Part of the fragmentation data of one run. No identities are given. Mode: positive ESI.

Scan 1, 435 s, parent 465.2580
strong (>30%): 160.0760 465.2589
medium (5-30%): 174.0685 257.1478 130.0647 403.2064 263.1326 198.1454 237.1201 288.1343 126.1009 447.2647 335.9669 429.2695 405.2344 407.1967 409.1311 405.2151 434.2145 299.1806 230.0425 243.1001 311.1672 236.1719 263.1797 304.0569 123.0836 145.0513 361.2313 347.2798 107.0886 321.1360 389.2852 419.1969 241.0834 251.1396

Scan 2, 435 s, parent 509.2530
strong (>30%): 304.7697 257.1174 378.1740 452.3259 491.3494 283.2210 491.3129 109.1098 351.1955 136.0801 120.0813 283.1371 318.0856 345.1396 160.0793 492.3291 219.1402 323.1790 410.3237 492.3625 151.0842 105.0411 199.1555 489.2079 219.1567 280.1165 294.1708 468.1912 445.2632 233.0433 238.1206 477.9422 145.0390 220.1533 433.6711 96.0482

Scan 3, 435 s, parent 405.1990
strong (>30%): 261.1498 347.1816 348.1947 317.2070 317.2221 387.2310 121.0991 329.1755 259.1707 324.1496 149.1359 219.1034 137.0661 124.0814 160.0820 388.1956 268.3180 325.2220 307.1825 186.1387 230.1226 298.0606 345.2133 209.0758 157.0878 333.1933
medium (5-30%): 295.1223 234.1460 348.1743 163.1217 108.0877 111.0517 123.1182 316.1477 161.1040 247.1749

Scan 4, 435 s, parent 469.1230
strong (>30%): 160.0800 311.2007 229.0768 451.3493 407.2046 407.3226 353.1762
medium (5-30%): 387.1635 138.0994 141.0956 411.2109 229.0641 147.0641 411.1913 297.0692 378.1741 166.0947 217.1172 291.1937 185.0964 318.1914 128.0521 398.1588 428.9856 209.1246 109.1150 141.0674 215.1058 121.0662 319.1602 422.2581 165.0978 179.0887 318.0944 342.1658 343.1642

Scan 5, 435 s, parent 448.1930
strong (>30%): 155.0684 389.1939 333.2199 114.0967 431.2750 279.1092 156.1100 293.1591 368.6885 229.1131 287.0550 299.1708 366.2272 389.2273 209.1248 235.1378 294.1654 340.1205 100.1094 319.2369 237.1093 214.1052 191.0747 276.1328
medium (5-30%): 318.2201 256.1310 370.1876 187.0766 249.0874 205.9650 279.2005 387.1678 397.2313 391.1771 184.0846 219.1490

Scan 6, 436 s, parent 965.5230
strong (>30%): 965.5164
medium (5-30%): 922.3934 854.9335
weak (<5%): 814.6765 452.2589 567.3191 908.5541 736.3055 933.7346 953.4854 597.8740 948.3151 660.1928 869.7831 916.9946 828.2308 550.1925 759.1688 948.4290 287.0621 792.4773 669.1173 676.1657 554.1741 616.6155 849.4985 805.3831 590.1755 635.2413 943.9376 312.1773 765.2968 909.5465 960.7399 302.1103 421.2883

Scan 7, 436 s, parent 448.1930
strong (>30%): 277.1248 69.0341 430.2749 430.2979 207.0755 366.2218 243.0851 357.2158 289.1626 373.2138
medium (5-30%): 361.2305 127.0619 303.1995 254.1248 412.2943 322.1336 351.1887 416.7699 329.1663 155.0686 431.2560 141.1311 163.1419 194.1543 288.2012 235.1367 284.2168 358.2303 368.1091 252.0905 262.2180 192.1353 220.1164 223.0596 261.1544 302.1613

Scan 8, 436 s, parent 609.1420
strong (>30%): 157.0551 265.1078 179.0277 207.0642 527.1484 306.2119 385.0837 423.2628 590.3361 485.2339 591.6607 576.3486 284.1062
medium (5-30%): 465.2266 489.2687 591.3408 565.3112 582.2635 415.7099 502.2441 535.2024 499.2798 422.1727 249.1113 522.3777 420.1535 586.2760 587.8071 87.0398 103.0738 591.3178 240.1209 387.6660

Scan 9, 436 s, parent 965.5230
strong (>30%): 965.5242
medium (5-30%): 944.7641 275.2179 565.7852 915.7957 450.1121 683.2799 930.3000 638.1433 944.8831 952.1166 774.7485 774.0455 925.2638 961.1414 637.3757 851.3865 949.3198 636.1957 955.0450 496.1809 779.4501 824.4337 947.4609 277.0992 322.1292 341.1631 381.2256 616.3590 625.7712 701.2781 705.3543 743.4130 836.4274 870.4087
weak (<5%): 376.2465

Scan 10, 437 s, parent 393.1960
strong (>30%): 335.1877 252.1993 375.2188 276.2323 337.1341 363.2544 303.2077 238.1025 363.2369 137.0996 206.1069 217.1275 199.1157 289.2507 362.2438 183.1241 335.2258 268.1692 333.2112 254.0825 303.1939 361.1569 271.2086 217.0485 347.1634 173.1343 234.0863 307.2186 175.1162 107.0876 247.1892 306.2271 349.2342 95.0875 207.1383
medium (5-30%): 150.1370

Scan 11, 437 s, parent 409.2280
strong (>30%): 409.2269 143.0932 337.0949 267.0199 391.2450 261.2502 297.2213 368.2565 167.1213 161.0962 291.1686 351.1833 392.2193 292.2645 328.1273 136.1105 81.0697 223.1474 255.1686
medium (5-30%): 223.1107 254.1200 351.2171 327.2133 266.2098 101.0670 248.1582 269.0352 191.1177 335.1617 392.2836 245.1420 296.1754 133.0743 230.2227 127.0854 327.1303

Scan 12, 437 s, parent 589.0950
strong (>30%): 446.2767 545.2697 251.1042 170.1205 338.2403 572.3283 345.1270 527.5028 530.2476 177.1200 549.1829 289.0977 553.2208 567.3015 569.3118 572.4162 403.1778 280.0230 280.1442 453.8597 295.2491 458.9258 244.1193 446.3071 457.2536 554.2250 448.3572 207.0633 462.1683 239.0990 401.2504 402.1481 511.2712 533.2628

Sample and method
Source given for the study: cover crops
Study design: Root exudates of about 19 cover crop species were profiled by untapped LC-MS/MS in data-dependent acquisition mode. Each species has about three replicates, alongside pooled QC and blank samples. The design supports comparing exudate profiles between species.
Preparation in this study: Root exudates analyzed by UPLC coupled to Xevo G2-XS Q-TOF mass spectrometer in fast DDA mode.
Material: root exudate
Dataset: CoverCrop RootExudates LCMS/MS DDA
MassIVE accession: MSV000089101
